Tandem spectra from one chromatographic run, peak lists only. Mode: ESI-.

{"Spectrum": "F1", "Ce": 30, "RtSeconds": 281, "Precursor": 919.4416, "peak_mz": [919.2557, 919.4418, 919.6237, 919.6654, 919.8901], "relInt": [19, 999, 54, 15, 14]}

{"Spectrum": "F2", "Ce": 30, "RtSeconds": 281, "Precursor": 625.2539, "peak_mz": [161.0237, 201.0149, 377.2147, 419.2289], "relInt": [999, 110, 184, 194]}

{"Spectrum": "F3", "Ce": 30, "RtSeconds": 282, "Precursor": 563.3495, "peak_mz": [133.0289, 135.0450, 161.0241, 179.0347, 477.2150, 519.2242], "relInt": [70, 51, 999, 191, 49, 423]}

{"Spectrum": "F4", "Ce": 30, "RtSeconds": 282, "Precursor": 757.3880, "peak_mz": [757.3882], "relInt": [999]}

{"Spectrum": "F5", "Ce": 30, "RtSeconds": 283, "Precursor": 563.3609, "peak_mz": [133.0290, 135.0455, 161.0242, 179.0345, 477.2152, 519.2249], "relInt": [54, 69, 999, 173, 54, 337]}

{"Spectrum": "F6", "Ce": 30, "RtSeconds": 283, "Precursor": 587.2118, "peak_mz": [161.0245, 173.0448, 179.0350, 202.0230, 381.0807, 519.2236], "relInt": [795, 150, 95, 110, 99, 999]}

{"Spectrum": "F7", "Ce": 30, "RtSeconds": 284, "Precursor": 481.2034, "peak_mz": [203.0823, 272.1874, 357.2561, 401.2452, 481.2074], "relInt": [653, 294, 200, 999, 435]}

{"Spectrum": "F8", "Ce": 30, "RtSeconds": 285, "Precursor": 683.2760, "peak_mz": [285.1241, 519.2275, 547.2388, 565.2529, 607.2567, 651.2478], "relInt": [475, 447, 518, 457, 999, 532]}

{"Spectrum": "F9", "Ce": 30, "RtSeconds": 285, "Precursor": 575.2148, "peak_mz": [161.0237, 375.0684, 438.3372, 531.2242], "relInt": [999, 93, 55, 434]}

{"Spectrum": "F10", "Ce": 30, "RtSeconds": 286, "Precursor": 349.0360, "peak_mz": [278.0215, 306.0172, 334.0135], "relInt": [202, 999, 184]}

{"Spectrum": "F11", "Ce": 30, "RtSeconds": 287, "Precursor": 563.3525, "peak_mz": [133.0296, 135.0445, 161.0240, 179.0347, 477.2132, 519.2247], "relInt": [38, 70, 999, 190, 45, 389]}

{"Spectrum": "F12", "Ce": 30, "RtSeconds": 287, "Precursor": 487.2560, "peak_mz": [243.6875], "relInt": [999]}

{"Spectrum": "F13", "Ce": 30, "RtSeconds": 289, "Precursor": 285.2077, "peak_mz": [285.2055], "relInt": [999]}

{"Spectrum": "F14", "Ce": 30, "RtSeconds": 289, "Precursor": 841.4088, "peak_mz": [841.4095], "relInt": [999]}

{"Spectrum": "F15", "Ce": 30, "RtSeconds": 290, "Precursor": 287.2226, "peak_mz": [287.2220], "relInt": [999]}

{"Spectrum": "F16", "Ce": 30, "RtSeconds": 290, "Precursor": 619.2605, "peak_mz": [575.2533], "relInt": [999]}

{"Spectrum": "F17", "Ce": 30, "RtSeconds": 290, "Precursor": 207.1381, "peak_mz": [152.0838, 207.1387], "relInt": [316, 999]}

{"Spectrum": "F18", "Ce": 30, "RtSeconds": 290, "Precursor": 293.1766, "peak_mz": [148.0521, 177.0921, 192.1143, 205.1242, 220.1465, 221.1543, 236.1062], "relInt": [119, 74, 145, 194, 620, 999, 151]}

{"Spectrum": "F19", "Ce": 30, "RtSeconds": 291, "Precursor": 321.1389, "peak_mz": [112.8049, 193.3471], "relInt": [999, 968]}

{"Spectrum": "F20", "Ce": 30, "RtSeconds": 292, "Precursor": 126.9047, "peak_mz": [126.9029], "relInt": [999]}

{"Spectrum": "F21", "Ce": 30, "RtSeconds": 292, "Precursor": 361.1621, "peak_mz": [220.1458, 221.1540, 236.1043], "relInt": [344, 999, 929]}

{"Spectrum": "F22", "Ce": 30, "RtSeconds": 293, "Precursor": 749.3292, "peak_mz": [173.0472, 705.3517], "relInt": [130, 999]}

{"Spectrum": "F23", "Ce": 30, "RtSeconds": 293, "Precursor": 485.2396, "peak_mz": [289.9090], "relInt": [999]}

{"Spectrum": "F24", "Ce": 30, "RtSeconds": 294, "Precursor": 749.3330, "peak_mz": [413.2360, 587.2939, 705.3489], "relInt": [525, 397, 999]}

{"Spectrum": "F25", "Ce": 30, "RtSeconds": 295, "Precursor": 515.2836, "peak_mz": [135.0450, 161.0244, 173.0456, 179.0349, 191.0561, 353.0887], "relInt": [227, 50, 337, 644, 999, 269]}

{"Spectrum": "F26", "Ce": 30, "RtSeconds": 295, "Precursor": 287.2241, "peak_mz": [109.0644, 223.0173, 287.2240], "relInt": [239, 133, 999]}

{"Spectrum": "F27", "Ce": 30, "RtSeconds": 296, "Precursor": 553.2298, "peak_mz": [127.0002], "relInt": [999]}

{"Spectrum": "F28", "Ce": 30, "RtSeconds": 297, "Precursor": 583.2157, "peak_mz": [254.8947, 375.0651], "relInt": [269, 999]}

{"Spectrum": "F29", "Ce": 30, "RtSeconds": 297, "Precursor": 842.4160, "peak_mz": [842.4117], "relInt": [999]}

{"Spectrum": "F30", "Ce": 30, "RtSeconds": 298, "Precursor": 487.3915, "peak_mz": [204.0124], "relInt": [999]}

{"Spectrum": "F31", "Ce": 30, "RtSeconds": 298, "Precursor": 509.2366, "peak_mz": [161.0232], "relInt": [999]}

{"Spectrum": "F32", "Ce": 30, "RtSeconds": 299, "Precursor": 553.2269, "peak_mz": [113.0247, 127.0012, 321.5543], "relInt": [330, 999, 181]}

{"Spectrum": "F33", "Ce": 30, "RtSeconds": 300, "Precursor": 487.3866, "peak_mz": [428.7188], "relInt": [999]}

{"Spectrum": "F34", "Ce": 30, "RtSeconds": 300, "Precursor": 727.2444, "peak_mz": [193.0499, 727.2429], "relInt": [999, 378]}

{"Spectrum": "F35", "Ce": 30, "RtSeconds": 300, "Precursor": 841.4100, "peak_mz": [139.9491, 781.3875, 799.3922, 841.4091], "relInt": [36, 67, 87, 999]}

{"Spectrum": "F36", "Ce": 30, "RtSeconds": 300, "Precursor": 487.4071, "peak_mz": [388.3046], "relInt": [999]}

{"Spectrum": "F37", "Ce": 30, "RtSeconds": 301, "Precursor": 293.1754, "peak_mz": [136.0893, 177.0903, 192.1148, 193.1589, 220.1481, 221.1546], "relInt": [944, 306, 833, 874, 614, 999]}

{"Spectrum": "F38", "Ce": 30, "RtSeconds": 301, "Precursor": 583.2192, "peak_mz": [333.1069, 375.0717], "relInt": [334, 999]}

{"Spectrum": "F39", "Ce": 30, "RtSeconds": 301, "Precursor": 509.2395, "peak_mz": [126.9998], "relInt": [999]}

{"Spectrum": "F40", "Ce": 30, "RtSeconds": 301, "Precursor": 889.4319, "peak_mz": [650.2392, 889.4319], "relInt": [55, 999]}

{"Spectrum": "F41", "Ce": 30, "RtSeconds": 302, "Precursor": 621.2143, "peak_mz": [127.0013, 467.2214], "relInt": [999, 432]}

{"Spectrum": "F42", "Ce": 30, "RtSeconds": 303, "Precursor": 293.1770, "peak_mz": [136.0883, 192.1145, 193.1595, 205.1233, 220.1476, 221.1542], "relInt": [973, 999, 622, 315, 550, 911]}

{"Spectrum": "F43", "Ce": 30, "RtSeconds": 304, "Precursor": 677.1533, "peak_mz": [353.0853], "relInt": [999]}

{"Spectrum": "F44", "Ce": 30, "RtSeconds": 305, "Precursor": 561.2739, "peak_mz": [161.0240, 561.2757], "relInt": [999, 453]}

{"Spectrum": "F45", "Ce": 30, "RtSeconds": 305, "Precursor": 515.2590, "peak_mz": [135.0452, 155.0347, 161.0244, 173.0449, 179.0346, 191.0560, 335.0793, 353.0873], "relInt": [133, 37, 65, 356, 800, 999, 36, 282]}

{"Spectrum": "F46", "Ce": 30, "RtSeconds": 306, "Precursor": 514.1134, "peak_mz": [161.0252, 339.0511], "relInt": [736, 999]}

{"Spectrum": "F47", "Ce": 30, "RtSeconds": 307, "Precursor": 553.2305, "peak_mz": [127.0009, 161.0246, 429.2288], "relInt": [530, 999, 914]}

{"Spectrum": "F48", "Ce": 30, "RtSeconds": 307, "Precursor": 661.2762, "peak_mz": [161.0241], "relInt": [999]}

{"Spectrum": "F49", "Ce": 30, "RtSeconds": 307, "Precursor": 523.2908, "peak_mz": [161.0234, 431.2442, 449.2507, 523.2917], "relInt": [443, 999, 770, 713]}

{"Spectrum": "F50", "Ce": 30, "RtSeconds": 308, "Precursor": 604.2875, "peak_mz": [161.0243, 162.0271, 604.2843], "relInt": [999, 549, 699]}

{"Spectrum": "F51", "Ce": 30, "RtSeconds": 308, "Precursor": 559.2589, "peak_mz": [135.0440, 161.0241, 523.2965, 559.2562], "relInt": [382, 620, 367, 999]}

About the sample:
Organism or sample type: Ipomoea batatas
Mass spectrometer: Shimadzu LCMS-9030
This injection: method: reversed-phase C18, negative mode, Shimadzu LCMS-9030 qTOF; strain: Jane; extract: 80% methanol; material: leaves; number: 1
Data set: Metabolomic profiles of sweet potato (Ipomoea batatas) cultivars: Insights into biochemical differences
